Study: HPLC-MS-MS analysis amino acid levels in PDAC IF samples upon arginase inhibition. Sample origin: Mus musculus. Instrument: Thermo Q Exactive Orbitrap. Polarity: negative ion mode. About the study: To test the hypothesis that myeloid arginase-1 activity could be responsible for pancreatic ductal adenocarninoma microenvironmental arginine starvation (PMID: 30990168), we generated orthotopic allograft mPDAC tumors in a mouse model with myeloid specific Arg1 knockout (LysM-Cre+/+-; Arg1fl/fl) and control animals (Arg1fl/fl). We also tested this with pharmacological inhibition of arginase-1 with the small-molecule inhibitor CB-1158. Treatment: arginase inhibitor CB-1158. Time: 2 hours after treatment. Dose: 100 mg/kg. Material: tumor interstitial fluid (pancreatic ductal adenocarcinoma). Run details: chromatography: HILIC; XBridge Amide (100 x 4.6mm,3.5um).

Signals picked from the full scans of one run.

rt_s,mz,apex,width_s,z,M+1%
336,465.2864,3.7e5,13,1,25
336,223.1705,3.9e4,39,-,-
336,441.2418,3.5e4,12,-,-
336,241.1060,3.2e4,10,-,-
336,127.0039,2.2e4,10,-,-
336,231.1757,2.0e4,17,-,-
338,115.0038,8.6e5,16,1,4
338,129.0304,5.1e4,10,-,-
338,157.0142,3.0e4,14,-,-
338,180.0419,1.8e4,10,-,-
339,333.1196,3.5e5,13,1,16
339,462.2996,1.2e5,10,1,25
339,280.1320,2.9e4,7,-,-
339,72.0092,2.0e4,7,-,-
341,383.2446,7.2e5,13,1,21
341,311.2231,5.6e5,16,1,19
341,419.2213,5.8e4,14,-,-
341,241.1448,5.1e4,42,-,-
341,211.0013,4.3e4,16,-,-
341,259.0225,4.2e4,29,-,-
341,211.0977,3.1e4,10,-,-
341,100.0404,2.9e4,17,-,-
341,434.2670,2.8e4,46,-,-
341,361.0781,2.7e4,7,-,-
341,485.2398,2.2e4,7,-,-
341,220.0384,2.2e4,9,-,-
341,129.0145,2.0e4,13,-,-
342,187.0614,1.1e5,14,-,-
342,141.0557,2.3e4,17,-,-
342,254.0155,2.1e4,13,-,-
344,436.2841,7.3e5,7,1,22
344,197.0224,1.3e5,13,-,-
344,159.0665,9.2e4,27,-,-
344,221.0669,7.8e4,26,-,-
344,329.2338,7.7e4,20,-,-
344,171.0665,6.7e4,29,-,-
344,405.2057,6.1e4,27,-,-
344,460.2840,4.9e4,7,-,-
344,199.0194,4.5e4,11,-,-
344,452.3104,4.2e4,22,-,-
344,284.0558,3.9e4,10,-,-
344,365.0368,2.9e4,16,-,-
344,119.0395,2.8e4,14,-,-
344,261.0257,2.6e4,7,-,-
344,129.0245,2.5e4,23,-,-
344,147.0452,2.4e4,14,-,-
344,215.0929,2.4e4,13,-,-
344,323.2231,2.4e4,11,-,-
345,200.1294,2.8e5,10,1,10
345,263.0409,2.2e5,16,-,-
345,161.0457,1.8e5,27,-,-
345,293.0547,1.3e5,13,-,-
345,300.2005,1.2e5,9,-,-
345,320.1751,8.4e4,7,-,-
345,339.0726,8.3e4,10,-,-
345,374.1464,5.3e4,9,-,-
345,308.1004,5.0e4,10,-,-
345,257.2398,4.3e4,59,-,-
345,143.0463,4.2e4,11,-,-
345,228.0517,3.4e4,10,-,-
345,175.0614,3.2e4,13,-,-
345,295.0524,3.0e4,7,-,-
345,196.9946,3.0e4,19,-,-
345,291.0360,2.0e4,9,-,-
347,78.9191,8.0e5,7,-,-
347,165.0559,3.3e5,11,1,10
347,91.0303,2.0e5,89,-,-
347,306.1591,5.8e4,7,-,-
347,331.1150,4.5e4,9,-,-
347,148.0616,3.4e4,45,-,-
347,125.0246,3.1e4,27,-,-
347,317.0993,2.8e4,6,-,-
347,189.1136,2.6e4,32,-,-
347,162.0773,2.2e4,13,-,-
348,480.3101,7.1e5,9,1,23
348,178.0671,1.6e5,23,-,-
348,149.0246,7.2e4,22,-,-
348,257.0785,6.7e4,16,-,-
348,365.2471,3.5e4,11,-,-
348,327.2334,2.8e4,20,-,-
348,420.3316,2.8e4,42,-,-
348,473.2187,2.6e4,37,-,-
348,241.1808,2.2e4,11,-,-
348,94.9906,2.0e4,10,-,-
348,150.0021,1.8e4,10,-,-
349,369.2288,5.9e5,17,1,20
349,157.0871,5.6e5,14,1,7
349,298.1848,2.0e5,7,1,23
349,478.2944,2.0e5,7,1,29
349,185.0750,1.5e5,19,-,-
349,179.0351,1.0e5,14,-,-
349,151.0514,9.3e4,13,-,-
349,177.1650,8.9e4,7,-,-
349,211.0726,8.0e4,11,-,-
349,136.0405,7.8e4,17,-,-
349,331.1039,4.5e4,7,-,-
349,466.3308,4.2e4,7,-,-
349,97.0407,2.7e4,30,-,-
349,187.0283,2.5e4,6,-,-
351,452.2787,5.3e5,7,1,24
351,353.2339,4.4e5,9,1,19
351,476.2788,1.8e5,10,-,-
351,371.1571,1.1e5,14,-,-
351,304.0789,1.0e5,14,-,-
351,189.0042,9.3e4,17,-,-
351,151.0402,7.4e4,20,-,-
351,141.0121,6.3e4,46,-,-
351,345.1560,4.6e4,8,-,-
351,377.2703,3.1e4,14,-,-
351,271.2279,2.8e4,26,-,-
351,289.1658,2.6e4,6,-,-
351,148.0440,2.6e4,17,-,-
351,141.0245,2.6e4,34,-,-
351,363.2182,2.5e4,9,-,-
351,121.0140,2.4e4,11,-,-
352,198.1137,2.9e5,11,1,13
352,111.0092,2.4e5,7,-,-
352,309.2073,1.4e5,17,1,26
352,295.0459,1.4e5,11,-,-
352,229.1445,1.2e5,10,-,-
352,287.0886,7.8e4,11,-,-
352,438.2999,6.1e4,7,-,-
352,415.1407,4.7e4,9,-,-
352,199.0976,4.3e4,23,-,-
352,142.0148,4.3e4,59,-,-
352,161.0094,3.8e4,17,-,-
352,299.2229,3.8e4,13,-,-
352,389.2105,3.4e4,7,-,-
352,336.9712,2.9e4,13,-,-
352,174.0128,2.8e4,27,-,-
352,203.0329,2.7e4,7,-,-
352,233.0182,2.5e4,22,-,-
354,357.1415,1.7e5,17,1,18
354,353.1107,1.3e5,10,-,-
354,213.8258,1.1e5,24,-,-
354,228.1605,8.9e4,11,-,-
354,211.8273,8.5e4,23,-,-
354,111.0317,5.9e4,13,-,-
354,156.9853,4.4e4,11,-,-
354,401.3112,3.4e4,27,-,-
354,342.0947,3.0e4,9,-,-
354,143.0544,2.9e4,42,-,-
354,209.0972,2.3e4,6,-,-
354,192.0667,2.1e4,11,-,-
355,285.0366,2.7e5,13,-,-
355,176.8176,9.0e4,22,-,-
355,208.9758,8.9e4,48,-,-
355,200.0025,4.7e4,13,-,-
355,186.9498,3.8e4,10,-,-
355,170.9758,3.7e4,6,-,-
357,134.8948,5.7e5,12,-,-
357,150.0562,1.2e5,12,-,-
357,222.7650,1.1e5,16,-,-
357,168.9787,8.7e4,13,-,-
357,245.0294,7.6e4,12,-,-
357,180.8132,6.1e4,20,-,-
357,171.8479,4.9e4,16,-,-
357,361.2024,4.7e4,9,-,-
357,113.0356,4.6e4,19,-,-
357,180.0380,3.2e4,33,-,-
357,230.8999,2.8e4,6,-,-
357,132.9002,2.4e4,7,-,-
358,112.0171,5.2e5,12,1,5
358,193.0232,3.3e5,13,-,-
358,208.9965,2.6e5,13,-,-
358,167.8517,1.2e5,17,-,-
358,184.9527,1.1e5,12,-,-
358,297.2073,1.0e5,14,-,-
358,186.1138,5.2e4,13,-,-
358,254.9223,4.6e4,16,-,-
358,94.0299,3.5e4,47,-,-
358,270.7380,3.3e4,13,-,-
359,192.9442,3.5e5,9,-,-
359,190.9463,3.2e5,9,-,-
359,146.9968,2.4e5,12,-,-
359,136.8917,1.7e5,12,-,-
359,101.0608,1.7e5,19,-,-
359,169.8498,1.6e5,17,-,-
359,273.0530,1.2e5,7,-,-
359,180.8424,1.1e5,9,-,-
359,268.7394,1.1e5,17,-,-
359,178.8443,9.7e4,10,-,-
359,261.0031,9.7e4,9,-,-
359,224.7629,9.5e4,13,-,-
359,269.0093,9.2e4,12,-,-
359,215.8248,9.2e4,17,-,-
359,152.8515,8.3e4,15,-,-
359,140.9866,8.3e4,15,-,-
359,272.1688,8.1e4,6,-,-
359,148.9937,7.7e4,13,-,-
359,254.9195,7.3e4,16,-,-
359,220.7670,5.4e4,15,-,-
359,264.7424,4.9e4,17,-,-
359,275.0409,4.8e4,12,-,-
359,91.0555,4.0e4,12,-,-
359,371.2448,3.2e4,19,-,-
359,63.7348,2.3e4,7,-,-
359,63.2353,2.3e4,9,-,-
361,270.9459,9.0e5,17,1,7
361,285.2072,3.0e5,9,1,16
